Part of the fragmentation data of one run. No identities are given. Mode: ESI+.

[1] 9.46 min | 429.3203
major [25-100%]: m/z 429.3174
moderate [5-25%]: m/z 123.0418 / 324.3276 / 371.1627 / 427.2198 / 427.3002
minor [0-5%]: m/z 325.3300 / 426.2848 / 427.2607 / 427.3463

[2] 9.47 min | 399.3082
major [25-100%]: m/z 399.3085
moderate [5-25%]: m/z 121.0686 / 133.0855 / 137.0576 / 165.0904 / 296.2946
minor [0-5%]: m/z 111.0452 / 195.1015 / 379.3130 / 397.2016

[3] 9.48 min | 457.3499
major [25-100%]: m/z 457.3506
moderate [5-25%]: m/z 123.0403 / 181.0865 / 193.0844 / 209.0799 / 251.1239 / 255.1246 / 455.3336

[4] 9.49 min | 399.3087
major [25-100%]: m/z 399.3064
moderate [5-25%]: m/z 121.0662 / 123.0435 / 171.1385 / 296.2933
minor [0-5%]: m/z 159.1175

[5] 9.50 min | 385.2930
major [25-100%]: m/z 385.2903
moderate [5-25%]: m/z 121.0644 / 123.0439 / 237.1115 / 255.1210 / 324.3302 / 383.2715
minor [0-5%]: m/z 137.0607 / 181.0823 / 325.3312

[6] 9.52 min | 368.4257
major [25-100%]: m/z 284.2956 / 368.4254
moderate [5-25%]: m/z 285.2997 / 324.3270 / 366.3739
minor [0-5%]: m/z 133.0886 / 223.0897 / 268.2623 / 325.3298

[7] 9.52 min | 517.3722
major [25-100%]: m/z 517.3717
moderate [5-25%]: m/z 123.0406 / 515.3909 / 515.4438
minor [0-5%]: m/z 237.1096 / 515.3171

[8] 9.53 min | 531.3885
major [25-100%]: m/z 531.3863
moderate [5-25%]: m/z 123.0418 / 529.3809 / 529.4144
minor [0-5%]: m/z 139.0755 / 181.0865

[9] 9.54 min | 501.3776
major [25-100%]: m/z 501.3763
moderate [5-25%]: m/z 137.0598 / 167.1057 / 498.3333 / 499.3619
minor [0-5%]: m/z 197.0816

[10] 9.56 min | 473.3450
major [25-100%]: m/z 473.3452
moderate [5-25%]: m/z 109.1022 / 137.0617 / 405.1691 / 470.3862 / 471.2210 / 471.3311 / 471.3664

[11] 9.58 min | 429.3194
major [25-100%]: m/z 429.3183
moderate [5-25%]: m/z 123.0413 / 123.0814 / 181.0828 / 311.2974 / 324.3274 / 427.3000
minor [0-5%]: m/z 121.0621 / 426.2863 / 427.2390

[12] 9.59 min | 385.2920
major [25-100%]: m/z 324.3257 / 385.2935
moderate [5-25%]: m/z 121.0637 / 123.0386 / 183.0640 / 255.1144 / 325.3315 / 383.2840

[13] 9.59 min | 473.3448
major [25-100%]: m/z 473.3456
moderate [5-25%]: m/z 471.3269 / 471.3635
minor [0-5%]: m/z 233.1191

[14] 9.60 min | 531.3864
major [25-100%]: m/z 531.3866
moderate [5-25%]: m/z 529.3409 / 529.3765
minor [0-5%]: m/z 123.0423 / 125.0963 / 209.0780 / 529.2836 / 529.4531

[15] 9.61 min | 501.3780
major [25-100%]: m/z 501.3746
moderate [5-25%]: m/z 223.0938 / 499.2430 / 499.3604
minor [0-5%]: m/z 121.1013 / 498.8092 / 499.2805

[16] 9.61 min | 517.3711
major [25-100%]: m/z 517.3711
moderate [5-25%]: m/z 514.4371 / 515.3058 / 515.3928 / 515.4435
minor [0-5%]: m/z 121.0998 / 195.1014

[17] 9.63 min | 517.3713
major [25-100%]: m/z 517.3698
moderate [5-25%]: m/z 123.0412 / 515.3618 / 515.3937
minor [0-5%]: m/z 85.1026 / 121.1021 / 515.2470

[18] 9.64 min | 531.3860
major [25-100%]: m/z 531.3871
moderate [5-25%]: m/z 529.3608 / 529.4047
minor [0-5%]: m/z 123.0390 / 207.1046 / 323.1656 / 357.1497 / 529.2897 / 529.4482

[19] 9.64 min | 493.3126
major [25-100%]: m/z 493.3127
moderate [5-25%]: m/z 193.0494 / 490.3497 / 491.3267
minor [0-5%]: m/z 123.0434 / 249.1088 / 357.1416 / 491.3744

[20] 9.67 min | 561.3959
major [25-100%]: m/z 559.4188 / 561.3967
moderate [5-25%]: m/z 558.4415 / 559.2836 / 559.3788 / 559.5071
minor [0-5%]: m/z 89.0613 / 123.0431 / 209.0796 / 310.3091

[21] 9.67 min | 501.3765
major [25-100%]: m/z 501.3774
moderate [5-25%]: m/z 123.0801 / 499.3300 / 499.3644
minor [0-5%]: m/z 181.0858 / 195.0993 / 237.1106

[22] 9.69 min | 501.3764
major [25-100%]: m/z 501.3799
moderate [5-25%]: m/z 499.3484

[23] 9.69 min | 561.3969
major [25-100%]: m/z 561.3972
moderate [5-25%]: m/z 282.2783 / 559.4235 / 559.4973
minor [0-5%]: m/z 123.0424 / 217.1051 / 310.3102 / 361.2381

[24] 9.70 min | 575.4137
major [25-100%]: m/z 575.4144
moderate [5-25%]: m/z 573.3053 / 573.3924 / 573.4307
minor [0-5%]: m/z 135.1193 / 235.0993 / 321.1678

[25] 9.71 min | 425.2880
major [25-100%]: m/z 425.2894
moderate [5-25%]: m/z 121.0631 / 181.0838 / 193.0825 / 195.0997 / 237.1085 / 240.2343 / 324.3277 / 385.1766
minor [0-5%]: m/z 133.0945

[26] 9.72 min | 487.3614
major [25-100%]: m/z 487.3601
moderate [5-25%]: m/z 485.3867
minor [0-5%]: m/z 121.0661 / 193.0836 / 485.2845

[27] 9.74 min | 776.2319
major [25-100%]: m/z 285.0114 / 299.0616 / 355.0709 / 356.0709 / 359.0285
moderate [5-25%]: m/z 223.0651 / 225.0452 / 360.0307 / 371.1025 / 429.0869

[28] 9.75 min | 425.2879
major [25-100%]: m/z 425.2877
moderate [5-25%]: m/z 265.1071 / 324.3221 / 349.1690 / 371.1650 / 423.2121
minor [0-5%]: m/z 123.0458 / 193.0848 / 209.0812 / 365.1942

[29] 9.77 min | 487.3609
major [25-100%]: m/z 487.3608
moderate [5-25%]: m/z 485.3458 / 485.3812
minor [0-5%]: m/z 89.0580 / 195.0965 / 197.0796 / 209.0796 / 211.0927 / 356.3053

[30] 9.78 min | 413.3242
major [25-100%]: m/z 413.3234
moderate [5-25%]: m/z 371.1744
minor [0-5%]: m/z 115.0772 / 121.1000 / 166.0927 / 183.0648

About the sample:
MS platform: maXis
Study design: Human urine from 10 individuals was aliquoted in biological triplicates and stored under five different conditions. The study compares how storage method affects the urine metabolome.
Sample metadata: run type: blank
Study: Urine Storage Study 5.16.22
Tags: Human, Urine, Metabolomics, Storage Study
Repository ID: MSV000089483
